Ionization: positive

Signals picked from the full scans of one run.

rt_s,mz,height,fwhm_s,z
165,637.313,5.5e3,2,3
165,620.321,4.0e3,2,2
165,574.657,3.5e3,2,3
165,400.584,6.5e3,2,3
165,431.000,5.0e3,2,-
165,538.782,1.1e4,2,-
165,415.253,1.0e4,2,-
165,538.531,9.2e3,2,2
165,431.242,5.6e3,3,-
165,453.205,3.3e3,2,-
166,300.199,1.7e4,2,2
166,360.237,5.9e3,3,-
166,263.138,4.5e3,2,-
166,788.888,4.5e3,1,-
166,669.801,3.9e3,2,2
166,343.544,3.7e3,2,-
166,688.771,8.8e3,2,2
166,343.128,8.2e3,2,-
166,525.866,4.7e3,2,-
166,526.066,4.0e3,2,-
166,507.942,3.6e3,3,3
166,360.232,4.8e3,3,-
166,456.486,4.1e3,2,-
166,583.301,3.7e3,2,-
166,625.636,3.6e3,2,3
166,724.010,3.5e3,2,3
166,731.675,3.5e3,3,-
167,492.849,7.8e3,2,-
167,615.558,6.7e3,2,-
167,381.204,3.6e3,2,-
167,356.684,3.5e3,2,-
167,248.223,1.6e4,2,-
167,397.227,1.3e4,3,2
167,492.649,1.0e4,2,-
167,492.451,7.3e3,2,-
167,615.313,6.1e3,2,-
167,456.233,5.4e3,2,2
167,493.050,3.8e3,2,-
167,442.927,1.1e4,2,-
167,441.786,6.5e3,2,1
167,882.568,5.6e3,3,1
167,911.947,3.2e3,2,-
167,245.135,5.3e3,3,-
167,663.883,4.9e3,2,2
167,521.569,3.5e3,2,3
167,294.863,3.3e3,2,-
168,481.746,1.3e4,2,-
168,328.223,1.2e4,2,-
168,481.495,1.1e4,2,2
168,641.995,3.9e3,2,3
168,385.601,3.8e3,2,-
168,443.266,1.7e4,3,3
168,236.999,4.5e3,2,-
168,555.365,4.1e3,2,-
168,462.256,9.8e3,2,-
169,433.981,6.6e3,2,-
169,695.034,4.7e3,2,3
169,557.293,3.9e3,2,3
169,578.304,1.2e4,2,1
169,434.228,6.7e3,2,-
169,521.782,6.6e3,2,2
169,578.974,6.1e3,2,-
169,126.990,4.4e3,26,-
169,513.300,4.4e3,3,-
169,273.095,4.3e3,2,-
169,429.730,3.3e3,2,-
170,513.052,3.5e3,2,2
170,459.278,4.7e3,2,-
170,481.261,2.2e4,2,1
171,451.994,4.3e3,2,-
171,539.785,6.2e3,4,2
171,451.742,3.7e3,2,2
171,601.987,3.6e3,2,3
172,538.282,7.3e3,3,-
172,272.936,6.9e3,2,-
172,565.604,2.6e4,2,3
172,538.275,7.5e3,3,-
172,578.252,3.6e3,1,3
172,236.070,3.5e3,6,-
172,594.614,9.1e3,2,3
172,433.939,5.6e3,2,2
172,236.999,5.1e3,10,-
172,434.196,4.6e3,2,-
172,469.750,1.8e4,2,-
172,469.501,1.6e4,2,2
172,625.669,7.1e3,3,3
172,393.955,6.8e3,2,-
172,552.782,5.6e3,2,-
172,501.604,5.3e3,2,3
172,552.534,4.9e3,2,2
172,470.251,4.0e3,2,-
172,443.597,3.9e3,2,3
173,523.933,2.2e4,2,3
173,402.688,4.9e3,2,2
173,474.906,3.7e3,2,-
173,520.804,2.0e4,2,2
173,516.312,5.7e3,2,-
173,637.871,4.1e3,3,2
173,360.194,3.3e3,3,-
173,577.299,5.4e3,2,2
173,577.555,5.3e3,2,2
174,681.379,1.3e4,3,2
174,184.002,1.3e4,58,-
174,467.242,4.7e3,2,3
174,257.979,4.4e3,2,-
174,475.328,3.6e3,2,-
174,694.859,3.3e3,2,-
174,703.366,5.9e3,2,2
174,445.259,4.0e3,3,-
174,321.482,3.2e3,2,-
174,520.331,2.3e4,2,-
174,462.743,9.8e3,2,2
175,525.287,1.5e4,2,-
175,528.547,5.9e3,2,-
175,528.297,5.8e3,3,2
175,704.060,3.5e3,2,-
175,184.012,2.1e4,1,-
175,229.056,1.4e4,3,-
175,255.945,1.3e4,25,-
175,186.013,5.5e3,2,-
175,591.786,4.9e3,2,2
175,228.063,4.2e3,2,-
176,471.259,1.3e4,2,-
176,471.009,1.3e4,2,2
176,572.813,1.0e4,2,2
176,272.933,7.8e3,9,-
176,394.860,6.1e3,2,-
176,627.676,4.9e3,2,3
176,583.801,3.9e3,2,2
176,604.651,7.3e3,2,-
176,506.759,4.1e3,2,-
176,604.980,3.7e3,3,-
176,604.308,1.0e4,2,-
176,564.319,1.0e4,2,2
176,231.907,5.8e3,5,-
176,257.975,4.5e3,3,-
176,147.035,4.2e3,153,-
176,506.503,3.6e3,2,-
176,532.616,3.5e3,2,3
177,239.966,7.5e3,16,-
177,400.242,1.3e4,2,3
177,610.843,6.0e3,2,-
177,514.801,5.3e3,3,2
177,611.355,3.9e3,3,2
177,599.843,1.5e4,2,2
177,448.209,1.4e4,2,3
177,412.879,3.6e3,3,3
178,255.942,1.3e4,4,-
178,564.358,1.5e4,2,1
178,569.311,1.0e4,2,-
178,257.979,4.5e3,1,-
179,276.126,1.2e4,3,-
179,612.334,1.5e4,2,-
179,360.210,3.8e3,2,1
179,459.227,8.5e3,2,2
179,374.227,7.0e3,2,-
179,325.644,5.4e3,2,2
179,441.293,3.6e3,2,-
179,611.967,3.5e3,2,-
180,437.253,6.3e3,3,2
180,436.754,5.5e3,2,1
181,508.025,1.2e4,3,-
181,691.327,3.5e3,2,-
181,188.920,1.5e4,1,-
181,318.877,1.2e4,3,-
181,231.908,1.0e4,37,-
181,273.955,8.5e3,40,-
181,280.096,6.4e3,2,-
181,507.773,1.2e4,3,2
181,273.951,5.6e3,5,-
181,676.698,5.4e3,2,3
181,496.277,3.5e3,2,3
182,784.354,8.5e3,3,2
182,535.888,4.2e3,2,-
182,508.528,3.6e3,2,-
182,608.382,9.7e3,2,-
182,272.936,7.8e3,19,-
182,652.028,5.5e3,2,3
182,279.092,7.5e3,8,-
183,536.238,5.3e3,2,2
183,278.030,3.2e3,5,-
183,646.844,5.4e3,2,2
184,695.822,6.3e3,2,-
184,457.259,6.2e3,2,-
184,457.006,5.6e3,2,2
184,695.570,4.8e3,2,2
184,927.088,4.4e3,2,3
184,360.212,4.3e3,3,-
184,520.267,3.6e3,2,3
184,540.040,2.6e4,2,-
184,539.791,2.1e4,3,2
184,719.379,7.9e3,3,3
184,540.539,6.8e3,2,-
184,730.125,6.1e3,2,2
184,139.990,4.8e3,3,-
184,729.880,4.6e3,2,2
184,705.557,3.3e3,2,-
184,549.275,3.2e3,1,2
184,515.421,2.6e4,2,1
184,408.211,3.4e3,4,-
